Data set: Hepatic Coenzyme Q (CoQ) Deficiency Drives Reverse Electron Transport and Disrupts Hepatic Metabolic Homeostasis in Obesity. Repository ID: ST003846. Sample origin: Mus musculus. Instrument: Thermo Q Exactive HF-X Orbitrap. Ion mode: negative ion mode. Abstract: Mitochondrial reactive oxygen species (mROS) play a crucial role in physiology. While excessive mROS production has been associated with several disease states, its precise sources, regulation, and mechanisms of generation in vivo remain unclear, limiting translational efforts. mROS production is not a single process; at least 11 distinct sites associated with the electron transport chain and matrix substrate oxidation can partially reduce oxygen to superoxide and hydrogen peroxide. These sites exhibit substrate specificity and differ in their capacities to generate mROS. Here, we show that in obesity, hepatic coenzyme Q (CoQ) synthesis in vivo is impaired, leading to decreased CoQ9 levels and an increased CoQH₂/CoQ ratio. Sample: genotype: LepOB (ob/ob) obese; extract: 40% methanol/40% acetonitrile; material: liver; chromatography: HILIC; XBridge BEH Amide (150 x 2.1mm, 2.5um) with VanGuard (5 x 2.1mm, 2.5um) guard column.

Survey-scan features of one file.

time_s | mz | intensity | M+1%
128 | 143.991 | 1.6e4 | -
130 | 194.906 | 1.6e5 | -
130 | 227.068 | 1.5e5 | -
130 | 111.020 | 9.7e4 | -
130 | 270.977 | 3.1e4 | -
130 | 118.927 | 2.3e4 | -
130 | 252.966 | 2.2e4 | -
130 | 141.079 | 2.1e4 | -
130 | 272.891 | 1.9e4 | -
130 | 382.013 | 1.8e4 | -
130 | 304.918 | 1.7e4 | -
130 | 164.929 | 1.6e4 | -
131 | 158.911 | 1.8e5 | -
131 | 232.979 | 4.6e4 | -
131 | 195.906 | 2.8e4 | -
131 | 232.925 | 2.7e4 | -
131 | 224.024 | 1.7e4 | -
133 | 111.009 | 1.9e5 | -
133 | 176.984 | 9.1e4 | -
133 | 178.944 | 5.6e4 | -
133 | 193.036 | 4.2e4 | -
133 | 677.355 | 3.7e4 | -
133 | 414.985 | 2.6e4 | -
134 | 414.097 | 1.9e5 | 23
135 | 127.948 | 2.0e5 | -
135 | 103.004 | 1.3e5 | -
135 | 117.929 | 7.4e4 | -
135 | 294.930 | 6.6e4 | -
135 | 240.964 | 5.3e4 | -
135 | 165.056 | 4.8e4 | -
135 | 463.012 | 4.7e4 | -
135 | 404.971 | 4.4e4 | -
135 | 141.048 | 4.3e4 | -
135 | 114.934 | 4.1e4 | -
135 | 310.935 | 2.5e4 | -
135 | 100.986 | 2.5e4 | -
135 | 237.092 | 1.9e4 | -
135 | 375.996 | 1.6e4 | -
136 | 249.841 | 2.0e5 | -
136 | 277.020 | 2.0e5 | -
136 | 75.009 | 1.1e5 | -
136 | 294.047 | 9.7e4 | -
136 | 570.106 | 5.7e4 | -
136 | 496.099 | 5.7e4 | -
136 | 236.879 | 4.6e4 | -
136 | 576.123 | 4.1e4 | -
136 | 268.851 | 3.8e4 | -
136 | 387.026 | 3.8e4 | -
136 | 336.776 | 3.6e4 | -
136 | 165.019 | 3.1e4 | -
136 | 132.784 | 2.8e4 | -
136 | 134.779 | 2.7e4 | -
136 | 132.952 | 2.6e4 | -
136 | 114.936 | 2.1e4 | -
136 | 270.850 | 2.0e4 | -
136 | 137.927 | 1.7e4 | -
136 | 112.004 | 1.7e4 | -
138 | 180.924 | 1.8e5 | -
138 | 603.160 | 1.4e5 | -
138 | 275.052 | 7.8e4 | -
138 | 177.041 | 5.5e4 | -
138 | 238.878 | 5.0e4 | -
138 | 181.051 | 4.6e4 | -
138 | 251.838 | 4.5e4 | -
138 | 84.009 | 4.2e4 | -
138 | 135.971 | 3.6e4 | -
138 | 486.974 | 3.5e4 | -
138 | 413.088 | 2.8e4 | -
138 | 356.955 | 2.7e4 | -
138 | 184.919 | 2.6e4 | -
138 | 218.031 | 2.5e4 | -
138 | 130.087 | 2.4e4 | -
138 | 203.853 | 2.3e4 | -
138 | 182.989 | 2.1e4 | -
138 | 72.993 | 1.9e4 | -
138 | 205.160 | 1.7e4 | -
138 | 114.020 | 1.6e4 | -
139 | 276.036 | 1.9e5 | -
139 | 83.014 | 1.4e5 | -
139 | 87.009 | 1.3e5 | -
139 | 383.047 | 1.3e5 | -
139 | 382.063 | 1.1e5 | -
139 | 115.004 | 7.8e4 | -
139 | 221.030 | 7.5e4 | -
139 | 255.012 | 6.4e4 | -
139 | 250.057 | 6.0e4 | -
139 | 272.039 | 4.6e4 | -
139 | 346.115 | 3.4e4 | -
139 | 319.975 | 3.1e4 | -
139 | 288.951 | 2.9e4 | -
139 | 156.002 | 2.4e4 | -
139 | 258.987 | 2.0e4 | -
139 | 187.953 | 1.9e4 | -
139 | 270.893 | 1.8e4 | -
140 | 258.026 | 1.4e5 | -
140 | 381.079 | 1.1e5 | -
140 | 175.025 | 9.2e4 | -
140 | 101.024 | 7.4e4 | -
140 | 130.015 | 6.3e4 | -
140 | 118.015 | 5.4e4 | -
140 | 181.012 | 5.4e4 | -
140 | 270.908 | 5.3e4 | -
140 | 337.015 | 5.1e4 | -
140 | 250.064 | 4.1e4 | -
140 | 122.976 | 3.1e4 | -
140 | 272.906 | 3.0e4 | -
140 | 128.035 | 2.9e4 | -
140 | 413.001 | 2.8e4 | -
140 | 180.943 | 2.8e4 | -
140 | 170.997 | 2.2e4 | -
140 | 96.993 | 1.9e4 | -
142 | 129.944 | 6.5e4 | -
142 | 194.991 | 5.2e4 | -
142 | 158.082 | 3.9e4 | -
142 | 172.025 | 3.2e4 | -
142 | 368.977 | 3.0e4 | -
142 | 162.041 | 2.7e4 | -
142 | 251.041 | 2.4e4 | -
142 | 211.023 | 2.1e4 | -
142 | 203.834 | 2.0e4 | -
142 | 178.986 | 2.0e4 | -
142 | 352.981 | 1.7e4 | -
143 | 256.996 | 1.6e5 | -
143 | 79.957 | 9.2e4 | -
143 | 181.917 | 5.8e4 | -
143 | 499.307 | 3.4e4 | -
143 | 332.982 | 3.2e4 | -
143 | 252.970 | 2.9e4 | -
143 | 238.757 | 2.5e4 | -
143 | 161.885 | 2.5e4 | -
143 | 287.005 | 2.2e4 | -
143 | 304.918 | 2.0e4 | -
143 | 212.018 | 2.0e4 | -
144 | 181.051 | 1.5e5 | -
144 | 236.759 | 1.3e5 | -
144 | 381.009 | 1.2e5 | -
144 | 374.992 | 1.2e5 | -
144 | 114.921 | 1.2e5 | -
144 | 305.023 | 1.1e5 | -
144 | 246.981 | 1.1e5 | -
144 | 176.984 | 1.0e5 | -
144 | 204.971 | 8.4e4 | -
144 | 194.906 | 7.4e4 | -
144 | 322.967 | 7.2e4 | -
144 | 328.984 | 5.4e4 | -
144 | 140.986 | 5.4e4 | -
144 | 373.078 | 5.0e4 | -
144 | 270.942 | 4.6e4 | -
144 | 168.913 | 4.4e4 | -
144 | 180.943 | 4.0e4 | -
144 | 456.995 | 3.8e4 | -
144 | 352.946 | 3.5e4 | -
144 | 162.960 | 3.0e4 | -
144 | 416.976 | 2.9e4 | -
144 | 413.057 | 2.5e4 | -
144 | 330.998 | 2.5e4 | -
144 | 198.954 | 1.6e4 | -
146 | 181.010 | 1.5e5 | -
146 | 178.944 | 1.1e5 | -
146 | 338.999 | 1.1e5 | -
146 | 286.974 | 6.1e4 | -
146 | 345.016 | 4.4e4 | -
146 | 362.960 | 4.1e4 | -
146 | 346.929 | 3.7e4 | -
146 | 228.932 | 3.4e4 | -
146 | 202.026 | 3.0e4 | -
146 | 201.855 | 2.8e4 | -
146 | 141.078 | 2.7e4 | -
146 | 272.935 | 2.0e4 | -
146 | 187.101 | 1.9e4 | -
146 | 224.993 | 1.6e4 | -
147 | 236.048 | 2.1e5 | 11
147 | 143.021 | 1.0e5 | -
147 | 263.013 | 5.3e4 | -
147 | 280.957 | 3.8e4 | -
147 | 254.961 | 3.1e4 | -
147 | 164.929 | 2.3e4 | -
148 | 421.002 | 5.3e4 | -
148 | 267.091 | 1.9e4 | -
150 | 428.112 | 2.0e5 | 22
150 | 99.006 | 1.7e5 | -
150 | 157.873 | 1.5e5 | -
150 | 227.794 | 1.2e5 | -
150 | 119.035 | 9.8e4 | -
150 | 222.937 | 5.0e4 | -
150 | 212.835 | 4.7e4 | -
150 | 132.020 | 4.7e4 | -
150 | 166.018 | 4.1e4 | -
150 | 140.925 | 3.3e4 | -
150 | 242.997 | 2.7e4 | -
150 | 217.062 | 2.6e4 | -
150 | 96.009 | 2.3e4 | -
150 | 180.926 | 1.9e4 | -
150 | 134.952 | 1.8e4 | -
150 | 221.105 | 1.8e4 | -
151 | 147.020 | 9.3e4 | -
151 | 208.935 | 5.7e4 | -
151 | 159.870 | 5.0e4 | -
151 | 314.954 | 3.3e4 | -
151 | 216.945 | 2.9e4 | -
151 | 226.809 | 2.6e4 | -
151 | 140.956 | 2.2e4 | -
151 | 216.828 | 1.8e4 | -
152 | 150.948 | 1.0e5 | -
152 | 129.092 | 8.4e4 | -
152 | 274.962 | 7.9e4 | -
152 | 119.947 | 5.3e4 | -
152 | 232.951 | 4.5e4 | -
152 | 74.962 | 3.5e4 | -
154 | 157.871 | 7.0e4 | -
154 | 356.965 | 5.1e4 | -
154 | 132.784 | 4.0e4 | -
154 | 131.035 | 3.7e4 | -
154 | 228.016 | 3.1e4 | -
154 | 132.812 | 2.8e4 | -
154 | 141.109 | 2.7e4 | -
154 | 298.923 | 2.5e4 | -
155 | 326.111 | 2.1e5 | 14
155 | 224.804 | 7.3e4 | -
155 | 266.090 | 4.5e4 | -
155 | 134.779 | 4.5e4 | -
155 | 132.952 | 3.8e4 | -
155 | 163.908 | 3.2e4 | -
156 | 132.841 | 5.5e4 | -
156 | 140.987 | 4.1e4 | -
156 | 250.835 | 3.6e4 | -
156 | 134.922 | 3.2e4 | -
158 | 199.805 | 1.7e5 | -
158 | 132.896 | 7.2e4 | -
158 | 141.048 | 5.6e4 | -
158 | 152.945 | 4.0e4 | -
158 | 201.802 | 3.8e4 | -
158 | 248.838 | 3.0e4 | -
159 | 124.988 | 1.6e5 | -
159 | 137.892 | 1.0e5 | -
159 | 184.862 | 6.6e4 | -
159 | 296.617 | 6.4e4 | -
159 | 244.818 | 6.1e4 | -
159 | 286.829 | 4.2e4 | -
160 | 126.904 | 2.1e5 | -
160 | 128.901 | 1.4e5 | -
160 | 98.967 | 1.3e5 | -
160 | 118.970 | 1.1e5 | -
160 | 153.869 | 1.1e5 | -
160 | 326.760 | 7.8e4 | -
160 | 121.004 | 7.2e4 | -
160 | 155.866 | 6.9e4 | -
160 | 328.757 | 6.9e4 | -
160 | 112.052 | 5.8e4 | -
160 | 230.998 | 5.7e4 | -
160 | 186.859 | 4.5e4 | -
160 | 245.007 | 4.3e4 | -
160 | 130.957 | 4.0e4 | -
160 | 228.870 | 4.0e4 | -
160 | 222.081 | 3.4e4 | -
160 | 384.718 | 2.8e4 | -
160 | 111.020 | 2.6e4 | -
160 | 187.100 | 1.8e4 | -
161 | 160.842 | 1.4e5 | -
161 | 162.839 | 1.3e5 | -
161 | 318.746 | 9.2e4 | -
161 | 221.030 | 7.1e4 | -
161 | 241.012 | 6.2e4 | -
161 | 436.660 | 4.8e4 | -
161 | 278.758 | 4.0e4 | -
161 | 170.830 | 3.8e4 | -
161 | 284.775 | 2.7e4 | -
161 | 556.572 | 2.6e4 | -
163 | 206.822 | 1.9e5 | -
163 | 210.932 | 1.4e5 | -
163 | 322.740 | 1.4e5 | -
163 | 259.023 | 1.3e5 | -
163 | 256.767 | 1.1e5 | -
163 | 314.726 | 1.1e5 | -
163 | 316.723 | 7.2e4 | -
163 | 258.764 | 6.7e4 | -
163 | 159.845 | 6.3e4 | -
163 | 150.861 | 6.2e4 | -
163 | 312.729 | 6.0e4 | -
163 | 161.842 | 5.9e4 | -
163 | 261.020 | 5.8e4 | -
163 | 134.951 | 4.9e4 | -
163 | 135.031 | 4.9e4 | -
163 | 172.908 | 4.6e4 | -
163 | 244.023 | 4.5e4 | -
163 | 209.934 | 4.5e4 | -
163 | 413.088 | 4.4e4 | -
163 | 268.775 | 4.4e4 | -
163 | 382.695 | 4.3e4 | -
163 | 324.763 | 3.4e4 | -
163 | 150.860 | 3.3e4 | -
163 | 132.924 | 3.0e4 | -
163 | 110.899 | 2.7e4 | -
163 | 135.254 | 1.8e4 | -
164 | 170.911 | 2.0e5 | -
164 | 177.040 | 1.8e5 | -
164 | 320.743 | 1.4e5 | -
164 | 266.778 | 1.4e5 | -
164 | 208.845 | 1.0e5 | -
164 | 154.881 | 8.3e4 | -
164 | 132.840 | 7.7e4 | -
164 | 324.737 | 7.4e4 | -
164 | 254.770 | 6.9e4 | -
164 | 72.943 | 4.5e4 | -
164 | 196.029 | 3.0e4 | -
165 | 213.017 | 1.9e5 | -
165 | 210.842 | 1.3e5 | -
165 | 215.014 | 7.4e4 | -
165 | 212.839 | 7.1e4 | -
165 | 378.701 | 5.0e4 | -
165 | 236.804 | 2.4e4 | -
165 | 132.813 | 2.4e4 | -
167 | 136.893 | 5.8e4 | -
167 | 175.826 | 5.0e4 | -
167 | 126.905 | 3.0e4 | -
167 | 246.815 | 2.9e4 | -
167 | 182.989 | 1.8e4 | -
168 | 197.943 | 1.2e5 | -
169 | 115.077 | 7.3e4 | -
169 | 74.962 | 2.5e4 | -
169 | 202.026 | 2.3e4 | -
169 | 137.072 | 2.2e4 | -
171 | 141.980 | 1.8e5 | -
171 | 157.872 | 1.4e5 | -
171 | 157.123 | 1.1e5 | -
171 | 194.906 | 1.1e5 | -
171 | 82.030 | 1.0e5 | -
171 | 374.992 | 9.5e4 | -
171 | 229.000 | 6.8e4 | -
171 | 157.871 | 6.7e4 | -
171 | 152.002 | 6.0e4 | -
171 | 159.869 | 5.4e4 | -
171 | 118.005 | 4.7e4 | -
171 | 147.093 | 4.4e4 | -
171 | 180.926 | 4.2e4 | -
171 | 214.833 | 4.2e4 | -
171 | 222.937 | 3.5e4 | -
171 | 212.835 | 3.4e4 | -
171 | 844.611 | 3.3e4 | -
171 | 134.809 | 2.7e4 | -
172 | 290.945 | 1.1e5 | -
172 | 132.895 | 6.5e4 | -
172 | 136.967 | 5.6e4 | -
172 | 161.009 | 2.6e4 | -
173 | 480.104 | 1.9e5 | 24
173 | 204.971 | 6.2e4 | -
173 | 556.090 | 5.2e4 | -
173 | 180.942 | 3.5e4 | -
173 | 132.953 | 2.4e4 | -
173 | 158.939 | 2.1e4 | -
175 | 112.988 | 1.5e5 | -
175 | 119.035 | 9.2e4 | -
175 | 134.837 | 7.4e4 | -
175 | 317.018 | 7.3e4 | -
175 | 101.024 | 7.0e4 | -
175 | 132.982 | 6.5e4 | -
175 | 79.957 | 3.7e4 | -
175 | 134.779 | 3.5e4 | -
175 | 132.924 | 3.1e4 | -
175 | 132.784 | 3.0e4 | -
175 | 253.031 | 2.6e4 | -
175 | 180.813 | 2.1e4 | -
176 | 119.017 | 2.1e5 | -
176 | 121.030 | 1.9e5 | -
176 | 254.015 | 1.9e5 | -
176 | 300.040 | 1.3e5 | -
176 | 143.021 | 9.6e4 | -
176 | 85.029 | 9.5e4 | -
176 | 315.026 | 9.2e4 | -
176 | 233.030 | 8.7e4 | -
176 | 87.045 | 7.6e4 | -
176 | 321.043 | 6.9e4 | -
176 | 132.840 | 6.2e4 | -
176 | 214.996 | 5.9e4 | -
176 | 158.034 | 5.8e4 | -
176 | 261.022 | 5.5e4 | -
176 | 127.948 | 5.3e4 | -
176 | 284.983 | 4.1e4 | -
176 | 254.935 | 3.5e4 | -
176 | 276.036 | 3.2e4 | -
176 | 414.985 | 3.2e4 | -
176 | 194.046 | 3.1e4 | -
176 | 122.976 | 2.8e4 | -
176 | 132.952 | 2.7e4 | -
176 | 130.015 | 2.2e4 | -
176 | 253.217 | 2.2e4 | -
176 | 343.025 | 2.1e4 | -
176 | 140.010 | 2.0e4 | -
176 | 217.120 | 1.8e4 | -
176 | 256.933 | 1.8e4 | -
176 | 134.952 | 1.8e4 | -
177 | 76.970 | 1.3e5 | -
177 | 117.929 | 4.5e4 | -
177 | 303.146 | 2.7e4 | -
177 | 217.061 | 2.6e4 | -
177 | 117.056 | 1.9e4 | -
179 | 100.023 | 2.7e4 | -
179 | 239.970 | 2.6e4 | -
179 | 501.322 | 1.9e4 | -
179 | 134.973 | 1.8e4 | -
